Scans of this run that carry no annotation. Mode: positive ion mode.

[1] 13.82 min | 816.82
MZ|I
465.327|4
512.266|2
531.439|3
560.471|5
632.523|5
633.679|6
674.609|8
675.597|6
755.790|16
756.547|58
757.552|100
758.608|9
771.825|3
772.473|22
773.451|21

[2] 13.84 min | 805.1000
MZ|I
520.218|4
522.333|10
621.467|28
622.481|11
745.326|100
746.440|27
760.488|4
761.489|5

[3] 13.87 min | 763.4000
MZ|I
327.283|4
413.406|4
415.285|19
416.252|4
437.425|12
441.215|40
442.259|6
463.425|13
478.261|14
479.392|5
480.318|32
481.326|4
484.441|4
506.318|77
507.264|15
508.314|7
579.470|3
617.516|3
621.638|11
638.430|17
639.437|5
675.449|5
702.851|3
703.570|19
719.470|100
720.593|18
721.618|3
744.470|3

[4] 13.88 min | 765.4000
MZ|I
417.451|17
437.339|23
442.464|24
443.523|25
480.177|27
481.321|19
507.688|14
508.517|60
509.446|33
510.339|30
559.419|16
603.463|27
623.497|16
631.082|13
640.067|30
641.483|53
664.524|12
677.596|31
688.844|14
697.354|24
705.480|32
706.451|28
720.549|18
721.381|100
722.435|19
723.453|21
733.608|14
746.617|22

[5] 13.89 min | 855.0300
MZ|I
522.396|4
523.562|2
524.400|10
525.371|7
526.408|3
568.368|13
569.401|23
570.397|25
571.453|8
572.391|17
573.450|3
597.684|2
598.550|4
669.757|3
670.629|15
671.622|21
756.575|7
766.592|5
767.595|14
780.615|3
785.618|21
793.842|16
794.594|100
795.484|84
796.538|9
810.564|12
811.524|20
812.596|5

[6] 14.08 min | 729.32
MZ|I
523.566|4
545.437|20
546.511|7
668.753|11
669.438|100
670.456|31

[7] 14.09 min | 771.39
MZ|I
587.376|8
588.593|3
710.832|6
711.450|100
712.444|35
713.511|43
727.557|7
728.678|2
729.701|3

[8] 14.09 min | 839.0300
MZ|I
491.456|4
508.487|5
552.477|4
553.415|6
554.484|7
555.459|4
556.451|16
584.349|5
653.570|4
654.738|12
655.648|8
725.611|11
726.559|6
751.672|4
754.520|13
755.510|6
769.477|15
770.478|46
771.453|9
777.958|8
778.629|100
779.591|77
780.576|46
781.574|14
794.399|6
795.559|10
796.540|3
797.678|7

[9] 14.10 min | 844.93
MZ|I
381.296|7
479.236|2
512.256|5
517.530|2
538.396|4
539.397|6
540.341|32
558.328|5
559.479|6
560.258|100
561.301|17
562.336|9
586.490|4
587.347|5
588.390|15
660.431|4
661.441|4
756.635|3
757.515|16
758.525|2
783.555|27
784.464|34
785.478|58
786.499|6
799.816|3
800.685|22
801.536|38
802.491|4

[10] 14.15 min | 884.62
MZ|I
600.442|5
700.468|6
701.593|19
702.598|8
722.697|6
755.908|11
756.577|30
757.548|14
758.496|5
771.622|11
772.488|42
773.556|8
796.343|6
797.498|15
798.540|14
799.506|33
800.622|21
808.562|13
809.577|26
810.651|35
811.652|11
815.484|17
816.579|19
823.575|6
824.509|36
825.536|100
826.470|66
827.596|19

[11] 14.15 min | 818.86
MZ|I
373.272|7
465.285|25
466.378|8
513.384|9
534.397|12
535.511|5
536.275|6
537.491|6
538.471|7
560.337|7
561.568|10
562.348|6
635.562|8
677.736|6
693.494|8
694.514|6
731.654|7
744.348|6
745.989|5
757.612|16
758.601|46
759.538|100
760.522|23
774.531|15
775.430|71
776.495|40
777.586|6
800.542|8

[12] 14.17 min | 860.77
MZ|I
675.524|3
676.590|10
677.558|16
678.638|12
772.726|3
773.548|5
774.474|2
783.594|10
784.588|7
785.586|10
786.545|4
791.600|5
792.546|5
793.611|2
799.663|15
800.508|50
801.481|100
802.487|34
817.563|2

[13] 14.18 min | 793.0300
MZ|I
373.201|15
441.450|10
463.366|15
465.246|80
466.333|13
485.413|11
506.439|16
507.320|27
508.388|23
509.324|75
510.386|13
512.269|18
535.289|9
536.414|13
538.322|27
650.490|17
651.614|8
667.418|17
668.566|18
669.649|11
704.989|9
732.372|14
733.504|21
734.509|15
748.393|43
749.477|100
750.518|51
751.550|66

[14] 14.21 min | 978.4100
MZ|I
756.527|27
772.566|28
773.682|27
798.660|28
808.590|60
813.654|29
824.428|37
826.514|26
829.495|42
830.526|59
832.561|70
840.443|64
841.436|28
850.534|69
851.473|28
852.422|51
894.466|28
902.506|66
903.469|38
904.488|31
908.368|80
909.374|69
910.406|98
911.473|27
917.961|48
918.578|100
919.504|79
920.466|40

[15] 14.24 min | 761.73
MZ|I
415.423|29
437.252|12
439.437|6
441.282|48
463.209|13
476.486|9
478.264|24
479.364|24
480.340|59
484.462|7
504.443|19
505.476|24
506.288|100
507.318|13
508.293|11
524.500|6
636.115|14
636.961|34
637.577|69
638.478|9
691.505|7
700.622|15
701.512|25
702.556|10
703.272|7
717.668|22
718.800|19
719.668|70

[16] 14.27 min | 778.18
MZ|I
457.371|5
479.111|3
480.322|5
494.358|8
495.685|4
496.422|25
497.379|3
521.646|3
522.298|64
523.397|9
524.352|3
573.603|3
593.809|6
594.847|12
595.677|36
636.642|4
637.497|5
652.634|25
653.617|20
654.629|10
717.346|29
718.553|36
719.596|100
733.439|29
734.496|17
735.476|42
736.612|4
760.601|5

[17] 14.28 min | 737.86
MZ|I
377.178|8
381.243|10
416.438|8
452.235|5
454.361|14
467.162|5
480.455|23
509.676|5
532.210|5
551.881|5
553.593|6
555.624|8
575.567|23
585.076|6
612.808|13
613.442|100
614.686|45
622.963|6
635.280|5
662.014|5
669.934|20
676.918|5
679.639|30
692.079|5
693.511|9
695.405|5
719.013|11
720.799|6

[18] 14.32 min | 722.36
MZ|I
415.285|4
416.509|3
436.086|5
437.437|5
439.227|3
467.245|2
527.130|3
542.555|5
559.679|2
560.759|7
575.716|11
577.701|7
596.518|3
597.526|100
598.639|76
599.601|64
617.081|3
624.541|2
625.409|5
662.367|6
663.454|23
664.495|11
677.499|10
678.572|8
679.551|9
680.762|2
704.817|8
705.682|5

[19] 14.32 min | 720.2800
MZ|I
301.190|2
435.185|4
437.304|11
438.351|4
463.420|13
464.361|4
555.697|2
575.627|12
595.468|26
596.785|15
597.656|100
643.302|3
645.089|2
660.271|2
661.144|4
662.141|2
676.559|2
677.557|2
702.241|4

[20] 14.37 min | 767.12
MZ|I
349.372|5
399.435|2
421.400|6
463.190|2
463.861|3
485.377|2
510.365|2
512.434|3
528.416|2
561.515|3
583.527|12
584.717|5
605.747|4
625.608|7
626.733|4
641.797|2
642.603|11
643.562|14
697.866|4
705.795|2
706.916|9
707.522|100
708.515|36
723.485|26
724.612|14
725.563|48

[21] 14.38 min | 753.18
MZ|I
435.398|3
487.344|4
496.294|10
497.308|8
498.349|6
569.450|12
570.685|8
605.273|5
606.681|12
607.617|3
627.317|6
628.569|100
629.677|35
650.616|4
651.456|4
670.057|4
685.143|4
691.349|5
693.345|40
694.595|50
708.442|2
709.544|3
711.445|2
735.405|4
736.562|2

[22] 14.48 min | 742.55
MZ|I
558.335|7
559.528|6
682.436|100
683.471|77
684.528|30
698.301|2

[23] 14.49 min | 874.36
MZ|I
588.245|8
589.346|3
590.340|4
689.351|6
690.395|4
691.374|7
725.528|3
756.648|5
762.655|2
785.523|48
786.544|25
787.520|17
788.530|6
797.870|6
798.486|16
799.433|18
800.527|10
804.542|27
805.559|22
806.643|27
813.383|100
814.513|52
815.473|66
816.500|11

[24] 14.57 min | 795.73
MZ|I
349.345|7
377.327|4
425.225|6
447.431|5
465.179|9
466.271|4
496.184|4
509.412|5
510.198|15
511.380|12
512.296|16
528.324|4
538.338|20
539.366|7
540.270|7
556.222|3
613.352|9
649.808|6
670.477|9
671.562|15
672.560|3
710.801|3
735.394|11
736.657|19
737.521|100
751.496|93
752.614|19
753.581|100

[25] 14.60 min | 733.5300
MZ|I
387.384|19
415.313|19
451.482|17
453.403|20
454.467|33
466.036|15
477.035|49
478.435|46
480.356|20
492.326|15
495.261|24
524.321|19
549.507|29
574.404|24
608.469|24
609.759|24
634.740|48
635.818|16
647.605|14
664.561|35
665.863|19
672.370|13
673.451|100
676.248|25
687.868|13
700.653|14
702.167|12
705.930|11

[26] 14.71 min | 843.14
MZ|I
538.455|2
540.377|3
556.275|3
557.443|3
560.307|13
658.526|3
659.498|5
729.554|4
756.510|4
757.514|9
758.583|3
768.506|5
773.505|36
774.569|10
781.664|10
782.525|52
783.557|100
784.533|39
785.610|4
791.589|3
798.677|5
799.492|6
800.441|2
801.540|3

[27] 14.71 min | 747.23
MZ|I
314.348|3
462.412|6
463.417|47
464.385|11
465.425|17
466.492|7
480.218|2
481.041|5
490.690|5
543.622|3
548.144|2
574.558|3
600.397|5
615.660|4
621.421|9
622.528|100
623.589|74
649.648|2
686.853|6
687.688|18
688.590|4
702.038|5
703.428|24
704.504|14
705.465|4
728.391|2

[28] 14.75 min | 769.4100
MZ|I
563.543|3
585.612|8
586.424|4
627.711|2
644.731|2
645.690|3
709.499|100
710.484|49
711.516|21
725.513|14
726.485|7
727.622|3

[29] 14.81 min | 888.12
MZ|I
602.221|4
604.421|2
703.600|19
704.595|4
772.453|4
774.615|2
799.480|34
800.557|8
801.509|7
810.543|14
812.606|22
813.598|2
818.524|8
826.694|26
827.534|100
828.497|72
829.623|6
840.599|3
843.649|2

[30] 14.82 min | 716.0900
MZ|I
318.026|4
430.050|2
432.185|2
437.244|15
459.325|5
461.464|6
476.202|3
477.446|3
509.681|2
531.506|6
546.499|2
563.286|3
564.890|2
569.386|6
589.314|3
590.428|28
591.517|9
593.378|3
613.651|5
639.262|4
643.377|3
655.420|100
656.745|13
657.614|5
671.359|6
672.394|4
686.732|3
698.241|3

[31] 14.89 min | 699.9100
MZ|I
415.311|4
416.351|3
442.068|3
515.328|3
516.481|2
551.393|2
552.534|30
553.543|6
573.366|10
574.505|100
575.652|21
600.568|3
639.337|14
640.433|8
641.430|20

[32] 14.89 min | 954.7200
MZ|I
756.646|21
772.660|27
782.593|28
783.503|43
784.530|66
785.509|32
800.546|24
806.568|61
807.667|42
808.580|87
812.600|46
813.611|20
826.526|36
827.710|58
828.562|91
841.400|33
842.548|41
867.429|36
868.568|23
869.484|24
870.462|35
880.426|20
885.535|41
886.498|100
887.458|21
894.505|30
895.525|57
896.557|34

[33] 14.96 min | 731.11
MZ|I
524.559|4
545.510|3
546.485|15
547.507|5
669.683|19
670.486|100
671.444|30

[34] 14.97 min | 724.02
MZ|I
415.403|3
441.420|4
577.560|14
578.665|7
598.724|13
599.509|100
600.511|34
664.552|8
665.508|4

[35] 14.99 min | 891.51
MZ|I
709.534|17
728.649|14
744.433|10
754.665|21
755.580|10
756.670|12
772.457|13
773.544|12
778.542|8
779.718|14
780.587|31
802.891|9
803.509|23
804.466|16
805.782|27
806.758|16
814.803|11
815.861|9
816.712|18
818.743|8
822.564|80
823.655|34
824.637|40
830.553|21
831.438|65
832.459|100
833.469|92
834.554|31

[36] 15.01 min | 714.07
MZ|I
390.125|3
437.176|5
445.364|2
458.076|3
459.282|7
463.361|2
465.394|5
522.460|5
545.948|3
551.478|28
552.604|11
566.272|8
567.220|5
586.847|4
587.763|13
588.699|76
589.439|100
590.520|38
640.017|3
644.554|5
646.254|4
646.867|3
654.458|17
655.577|23
656.561|3
669.318|2
671.400|7
694.652|5

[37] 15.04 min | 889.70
MZ|I
497.335|2
517.486|3
604.312|7
704.951|4
705.649|20
706.580|6
725.517|14
741.536|9
742.547|4
756.494|6
762.563|3
771.670|3
772.537|7
801.478|79
802.513|32
803.535|14
804.703|11
812.585|12
813.675|4
814.557|11
815.584|3
820.468|37
828.709|51
829.557|100
830.529|79
831.503|15
845.384|3
870.589|3

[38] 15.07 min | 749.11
MZ|I
463.435|7
464.333|6
466.698|2
477.910|4
480.855|6
492.214|3
499.527|3
602.410|3
603.678|17
604.851|6
623.506|7
624.513|38
625.591|100
628.695|2
631.014|2
650.673|18
663.767|4
665.038|4
688.145|3
689.391|5
690.882|11
705.228|21
705.922|3
706.905|4
713.537|5
717.558|2
730.982|3

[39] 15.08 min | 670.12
MZ|I
342.308|4
358.122|3
369.753|3
387.342|5
412.154|6
522.327|3
523.559|23
542.649|12
544.514|96
545.495|100
546.511|18
547.577|4
555.298|4
557.603|4
584.684|3
594.819|3
597.175|3
599.041|3
609.890|7
610.497|3
611.194|3
611.799|5
613.071|4
624.414|4
626.692|3
638.760|6
640.029|3
651.311|4

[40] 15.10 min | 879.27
MZ|I
485.344|3
507.383|2
568.320|4
572.558|3
593.521|3
594.297|5
596.276|4
597.539|6
621.539|4
694.599|13
695.649|3
730.576|3
790.587|10
791.561|33
792.406|4
793.568|11
809.527|4
817.815|22
818.474|100
819.446|7
821.565|2
835.276|5
859.542|2
860.454|3

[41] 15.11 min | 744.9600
MZ|I
440.502|2
457.556|3
461.259|26
463.387|30
465.135|4
486.363|6
487.270|5
489.376|7
561.058|5
582.427|4
617.468|3
620.822|12
621.728|34
636.614|3
644.803|2
646.783|8
647.561|9
658.622|3
669.885|5
683.828|12
684.737|78
685.437|100
686.409|19
700.189|9
712.310|5
727.466|3

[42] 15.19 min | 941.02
MZ|I
756.558|22
772.511|27
778.578|13
782.502|19
783.591|12
792.597|14
794.580|21
798.543|39
804.532|18
811.667|14
812.559|29
813.632|16
814.570|18
827.721|19
828.558|53
829.469|20
852.487|34
853.458|35
854.503|17
856.433|26
866.677|12
871.490|32
872.488|100
873.461|24
880.467|16
881.549|32
882.553|25
894.522|15

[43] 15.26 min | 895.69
MZ|I
481.403|3
501.240|3
584.435|3
590.249|2
610.274|10
612.345|4
711.594|4
755.587|3
768.697|4
782.511|30
783.702|8
784.739|8
799.151|3
807.458|100
808.541|15
809.523|33
810.612|5
811.713|2
822.693|3
826.465|14
828.008|3
828.644|9
834.566|3
835.408|12
836.483|14
837.564|12
838.622|5
851.845|3

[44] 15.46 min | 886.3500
MZ|I
365.166|4
524.298|4
599.693|3
600.351|16
601.381|5
602.505|4
701.558|23
722.642|12
723.645|7
724.918|3
756.704|5
757.562|9
772.602|4
773.633|3
797.530|60
798.570|13
799.463|4
808.557|7
809.988|4
810.642|16
816.602|3
824.704|13
825.467|100
826.525|43
827.558|8
841.559|8
842.510|4
866.799|3

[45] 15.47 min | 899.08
MZ|I
302.706|8
541.200|8
612.313|6
613.407|11
614.373|10
616.550|13
756.709|11
770.720|6
771.745|8
785.555|22
809.557|14
810.572|100
811.472|18
812.547|18
813.561|56
824.789|6
829.553|36
830.512|8
831.228|11
831.856|8
837.941|8
838.657|27
839.602|14
840.588|16
841.661|7
842.600|6
854.408|8
880.475|7

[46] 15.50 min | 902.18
MZ|I
616.366|4
621.461|4
717.371|4
753.811|3
754.616|2
782.757|2
813.487|100
814.524|20
815.553|11
824.623|2
826.489|6
832.583|17
840.773|8
841.513|31
842.622|7

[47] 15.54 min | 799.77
MZ|I
615.318|5
739.459|100
740.443|39
741.452|18

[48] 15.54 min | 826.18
MZ|I
544.476|4
568.340|4
641.457|6
642.469|3
756.641|47
757.657|11
765.510|100
766.498|35
767.469|24
781.538|3
783.533|4

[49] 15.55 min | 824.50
MZ|I
496.347|2
568.298|4
640.426|2
641.408|8
755.682|9
756.568|57
764.756|44
765.512|100
766.585|6
780.365|3
781.462|5

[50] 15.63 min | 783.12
MZ|I
577.644|3
599.463|33
600.545|13
722.752|15
723.498|100
724.482|33

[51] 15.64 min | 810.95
MZ|I
528.370|4
605.734|2
625.868|4
626.773|13
627.674|27
628.608|10
749.767|6
750.542|53
751.511|100
752.501|34
767.454|3

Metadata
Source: Mus musculus
MS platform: LTQ FT
Preparation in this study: Tissue sections analysed by nanospray desorption electrospray ionization (nanoDESI) on LTQ FT with data-dependent acquisition; various spray solvents (methanol, acetonitrile, acetone, ethyl acetate) and m/z ranges.
Time: embryonic day 12.5
Material: trunk tissue section
Data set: mouse embryo tissue section nanoDESI data dependent collection
